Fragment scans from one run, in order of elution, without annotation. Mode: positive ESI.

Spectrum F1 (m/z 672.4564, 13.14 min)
over 25%: 535.472
5 to 25%: 135.119 268.263 672.455
up to 5%: 109.101 111.115 121.102 123.118 237.223 280.267 299.261 311.258 510.467

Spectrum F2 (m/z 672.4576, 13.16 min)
over 25%: 535.471
5 to 25%: 237.222 268.261 536.478 672.456
up to 5%: 135.118 151.149 280.262

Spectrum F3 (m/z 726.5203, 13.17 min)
over 25%: 535.472 537.488 538.493
5 to 25%: 299.259 314.278 495.274 536.478 539.499

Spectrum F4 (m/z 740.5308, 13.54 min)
over 25%: 549.487 550.488
5 to 25%: 198.975 237.221 239.242 325.276 551.495
up to 5%: 195.001 299.257 311.260

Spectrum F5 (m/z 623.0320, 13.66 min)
over 25%: 331.956 351.960 393.969 413.975 415.975 455.989 475.994 477.992 540.004 558.012 623.031
5 to 25%: 115.089 125.990 229.922 248.977 267.938 289.942 291.936 311.956 329.958 333.950 349.970 352.943 354.940 371.970 456.987

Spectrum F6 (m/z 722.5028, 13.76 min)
over 25%: 537.488
5 to 25%: 299.256 413.207 535.478 538.483 720.463

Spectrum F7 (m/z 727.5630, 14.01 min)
over 25%: 537.487 538.489
5 to 25%: 299.258 539.494
up to 5%: 195.001 207.211 239.238 313.277 535.470

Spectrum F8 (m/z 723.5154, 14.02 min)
over 25%: 537.488 538.489
5 to 25%: 109.098 239.238 535.473 551.510
up to 5%: 123.116

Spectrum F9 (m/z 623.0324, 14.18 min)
over 25%: 477.984 495.439 496.444 540.007 558.015 623.031
5 to 25%: 169.026 206.967 247.934 274.931 309.959 311.945 331.951 336.952 351.956 353.952 373.969 393.971 413.980 414.973 415.976 455.989 457.981 475.991

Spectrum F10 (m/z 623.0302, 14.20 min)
over 25%: 393.970 475.990 477.987 495.440 540.007 558.013 623.030
5 to 25%: 191.960 309.954 331.955 333.952 351.962 353.957 395.974 413.978 414.975 415.970 416.962 455.984 456.997 457.985 496.443 541.007

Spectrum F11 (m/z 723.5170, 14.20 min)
over 25%: 537.487
5 to 25%: 111.119 167.978 239.240 299.259 535.465 536.479 538.490 551.504 720.468 721.465

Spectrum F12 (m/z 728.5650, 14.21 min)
over 25%: 537.486 538.491
5 to 25%: 195.002 197.082 299.255 313.273 539.492 540.499

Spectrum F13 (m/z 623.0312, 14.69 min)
over 25%: 393.971 455.986 475.994 477.986 540.005 558.016 623.031
5 to 25%: 125.991 227.925 245.937 274.932 287.947 289.942 290.926 291.937 292.925 311.946 331.953 333.948 351.961 353.953 395.967 411.983 413.976 415.971 457.982 478.978 541.015

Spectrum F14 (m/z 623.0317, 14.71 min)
over 25%: 331.956 393.971 455.988 475.993 477.989 540.006 558.014 623.029
5 to 25%: 206.969 267.940 269.937 274.931 287.949 289.946 290.927 291.939 309.951 351.961 353.955 371.974 373.968 395.968 413.977 414.972 415.971 457.981 476.998 541.004

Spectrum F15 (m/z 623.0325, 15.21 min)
over 25%: 289.941 331.955 351.963 393.970 413.974 415.974 455.987 475.992 477.992 540.005 558.016 623.031
5 to 25%: 247.935 267.941 274.935 287.948 288.933 290.007 290.924 309.951 311.949 333.953 336.949 349.964 352.946 391.970 541.011 602.023

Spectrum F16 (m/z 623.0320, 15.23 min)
over 25%: 393.971 413.975 415.977 455.987 477.987 540.005 558.013 623.029
5 to 25%: 191.956 245.936 247.936 248.977 269.932 274.930 287.950 289.943 290.932 311.953 329.957 331.953 333.946 351.960 352.942 371.969 457.985 475.994 494.009 541.020

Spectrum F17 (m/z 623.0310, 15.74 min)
over 25%: 393.969 413.976 455.985 475.993 477.988 540.006 558.016 623.032
5 to 25%: 248.982 267.943 269.938 274.933 289.949 290.927 291.939 329.960 331.954 333.944 353.955 391.974 394.960 395.966 415.970 416.968 457.983 495.438 541.014

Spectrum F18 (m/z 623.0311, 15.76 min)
over 25%: 331.955 393.972 415.973 455.984 475.993 477.991 540.004 558.017 623.030
5 to 25%: 125.992 245.935 248.921 290.926 309.956 311.949 332.949 333.952 349.959 351.963 352.939 353.949 394.973 413.972 495.439 541.012

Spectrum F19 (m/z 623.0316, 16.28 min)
over 25%: 413.977 455.988 475.992 477.988 540.005 558.016 623.030
5 to 25%: 245.937 287.945 289.943 292.924 309.950 331.954 334.941 351.961 393.972 394.967 395.968 411.984 415.973 416.966 494.005 495.443 496.447 509.453 541.014

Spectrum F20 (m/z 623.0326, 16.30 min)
over 25%: 393.970 455.988 540.006 558.016 623.033
5 to 25%: 125.993 186.963 245.933 269.939 288.930 289.946 290.929 329.961 331.952 349.965 351.957 353.957 373.956 413.978 415.973 475.996 477.007 477.990

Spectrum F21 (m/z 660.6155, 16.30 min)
over 25%: 523.470
5 to 25%: 109.102 299.263 524.476 535.470 536.480
up to 5%: 111.116 268.261 549.487

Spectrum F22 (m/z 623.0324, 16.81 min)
over 25%: 115.087 274.930 393.972 413.975 455.986 475.994 477.988 540.008 558.019 623.033
5 to 25%: 299.263 331.952 352.947 394.971 415.977 495.439 559.013

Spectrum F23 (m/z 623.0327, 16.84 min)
over 25%: 351.959 413.981 455.992 475.997 477.987 540.006 558.012 623.029
5 to 25%: 115.088 183.956 245.936 274.929 287.949 299.257 329.962 331.953 333.948 353.955 391.968 393.967 395.962 415.969 457.988 541.003

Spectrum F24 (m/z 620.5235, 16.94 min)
over 25%: 331.953 393.970 413.975 415.973 455.986 475.991 477.993 540.007 558.014
5 to 25%: 204.973 267.942 271.937 287.948 289.941 290.927 299.258 311.949 351.963 353.955 395.964 435.991 541.016

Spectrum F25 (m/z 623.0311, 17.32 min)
over 25%: 351.962 393.968 415.971 455.987 475.991 477.990 540.003 541.008 558.017 623.031
5 to 25%: 168.000 206.969 248.980 250.911 267.940 269.936 274.932 289.944 290.935 329.958 331.952 371.971 373.961 395.965 411.977 413.973 457.979 496.001

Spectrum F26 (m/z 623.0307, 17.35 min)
over 25%: 351.962 393.970 413.974 477.990 540.008 558.019 623.031
5 to 25%: 131.958 168.003 229.924 287.945 288.936 289.945 290.928 291.943 329.956 331.953 333.949 334.935 352.938 353.953 371.973 373.962 415.971 455.989 475.992 494.000 541.008

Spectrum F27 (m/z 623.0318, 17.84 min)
over 25%: 393.970 455.989 475.994 477.988 540.006 558.016 623.032
5 to 25%: 229.923 248.918 269.936 274.930 287.950 289.945 290.927 291.939 309.950 331.954 333.949 351.960 352.946 353.958 373.967 391.976 395.964 413.977 415.970 457.983 541.010

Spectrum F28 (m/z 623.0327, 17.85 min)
over 25%: 331.953 393.970 455.988 475.994 477.988 540.005 558.016 623.031
5 to 25%: 245.934 248.978 269.939 274.934 289.942 290.926 309.954 329.955 333.949 349.968 351.962 352.945 353.955 391.973 395.970 413.978 415.970 456.995 457.980 541.005

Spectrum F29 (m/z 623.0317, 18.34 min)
over 25%: 393.971 413.977 455.987 475.993 477.990 540.004 558.016 623.031
5 to 25%: 206.970 245.937 247.931 287.949 289.941 290.006 290.926 291.941 329.961 331.956 333.949 349.961 351.961 353.954 373.963 391.971 411.983 415.972 457.983 541.008

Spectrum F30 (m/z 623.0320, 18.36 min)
over 25%: 393.974 455.988 475.991 477.988 540.006 558.015 623.031
5 to 25%: 125.991 212.914 228.973 246.925 269.936 274.929 288.932 289.944 290.924 291.939 292.921 311.945 329.961 331.954 333.955 351.958 395.965 413.975 415.971 457.984 541.009

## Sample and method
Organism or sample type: Stenotrophomonas
Instrument: maXis
Health: cystic fibrosis lung isolate
Material: bacterial culture
Data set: MicrobialIsolates CFlungs
